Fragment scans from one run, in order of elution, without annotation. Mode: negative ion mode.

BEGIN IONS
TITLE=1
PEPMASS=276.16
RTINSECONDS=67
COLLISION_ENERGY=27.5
186.03 999
160.97 830
100.96 428
114.03 298
258.04 151
185.36 123
216.14 106
144.92 59
156.05 45
142.93 32
256.87 25
246.09 18
247.32 17
124.09 16
206.01 11
END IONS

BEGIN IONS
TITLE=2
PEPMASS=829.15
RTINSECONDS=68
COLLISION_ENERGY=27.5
666.14 999
664.98 754
503.03 467
750.04 367
504.07 363
768.00 263
749.08 139
766.83 131
586.99 97
708.30 92
587.91 87
442.83 82
340.88 78
707.02 50
443.74 46
342.09 44
485.07 36
383.25 34
605.76 32
604.73 30
546.28 26
486.09 22
384.17 22
545.24 20
667.15 20
809.09 19
810.24 15
280.96 14
444.34 14
END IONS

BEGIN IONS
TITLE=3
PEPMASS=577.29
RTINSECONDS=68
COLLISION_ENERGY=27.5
383.08 999
397.11 369
178.91 181
300.13 170
221.15 146
341.06 139
442.95 137
415.18 113
384.00 111
425.25 69
323.09 62
407.21 51
487.28 38
398.14 37
280.77 34
220.52 33
486.13 31
222.08 31
322.30 30
416.32 30
253.10 28
232.92 27
443.79 27
324.05 26
256.13 25
414.19 25
533.12 22
408.23 20
346.80 20
488.40 20
299.07 19
479.96 17
372.11 15
401.20 15
250.72 12
263.06 10
END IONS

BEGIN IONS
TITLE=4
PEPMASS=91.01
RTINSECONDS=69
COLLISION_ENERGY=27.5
90.88 999
70.90 86
58.90 71
88.93 41
END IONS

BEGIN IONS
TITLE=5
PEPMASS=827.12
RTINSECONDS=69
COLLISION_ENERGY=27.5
749.15 999
665.11 907
503.03 506
809.10 410
485.15 375
545.29 300
587.06 229
383.19 182
767.05 171
604.94 122
341.01 95
707.26 95
442.78 78
586.29 34
647.04 19
588.11 15
604.32 13
412.85 11
354.94 10
END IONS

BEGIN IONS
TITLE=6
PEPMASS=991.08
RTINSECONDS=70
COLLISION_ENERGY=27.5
828.12 999
485.30 596
665.97 546
486.25 471
827.28 435
912.16 363
664.92 315
750.06 268
930.07 146
606.11 145
870.22 134
605.11 109
749.17 109
911.56 104
708.25 85
768.00 73
383.22 60
384.27 48
707.32 40
767.01 34
929.23 21
323.12 20
828.98 16
588.19 16
869.28 16
503.89 14
587.03 13
502.86 12
467.40 10
END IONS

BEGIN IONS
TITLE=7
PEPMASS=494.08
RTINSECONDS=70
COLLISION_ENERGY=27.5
434.07 999
160.88 909
485.06 614
464.07 400
413.05 238
319.21 221
455.24 210
228.12 185
275.87 185
397.17 148
449.23 135
325.33 110
221.11 109
297.48 82
467.30 63
142.97 45
272.15 42
358.24 41
417.77 41
475.34 41
459.39 38
373.27 38
313.26 37
439.29 29
370.40 29
403.19 25
476.44 21
431.14 21
372.46 19
255.13 18
424.80 18
END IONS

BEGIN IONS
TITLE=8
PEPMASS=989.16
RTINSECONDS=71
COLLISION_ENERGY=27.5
665.11 999
827.02 990
485.22 469
749.03 309
911.22 292
604.98 282
502.96 170
929.11 110
707.29 100
767.08 100
869.23 80
545.30 58
383.21 58
587.00 48
340.97 42
971.25 32
647.20 31
574.94 25
766.44 23
910.51 15
443.14 14
442.52 14
323.15 12
809.10 10
END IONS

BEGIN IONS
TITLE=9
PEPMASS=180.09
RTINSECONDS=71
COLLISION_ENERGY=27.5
162.98 999
179.99 112
135.99 61
118.92 58
93.08 52
164.05 14
END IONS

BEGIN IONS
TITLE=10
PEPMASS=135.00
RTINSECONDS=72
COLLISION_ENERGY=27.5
134.91 999
92.00 31
90.97 10
END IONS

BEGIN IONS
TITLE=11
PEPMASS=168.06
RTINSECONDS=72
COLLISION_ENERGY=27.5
123.93 999
147.97 656
122.94 32
148.90 32
168.07 29
151.06 28
125.04 16
109.02 12
105.00 11
END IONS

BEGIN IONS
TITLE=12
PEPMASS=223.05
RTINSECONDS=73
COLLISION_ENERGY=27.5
206.07 999
205.19 227
END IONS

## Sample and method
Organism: Rattus norvegicus
Acquired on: Thermo Q Exactive Orbitrap
Material: brain tissue
Method: negative mode, reversed phase C18-PFP
This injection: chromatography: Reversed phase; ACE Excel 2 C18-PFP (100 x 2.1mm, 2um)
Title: Cocaine administration and withdrawal
Repository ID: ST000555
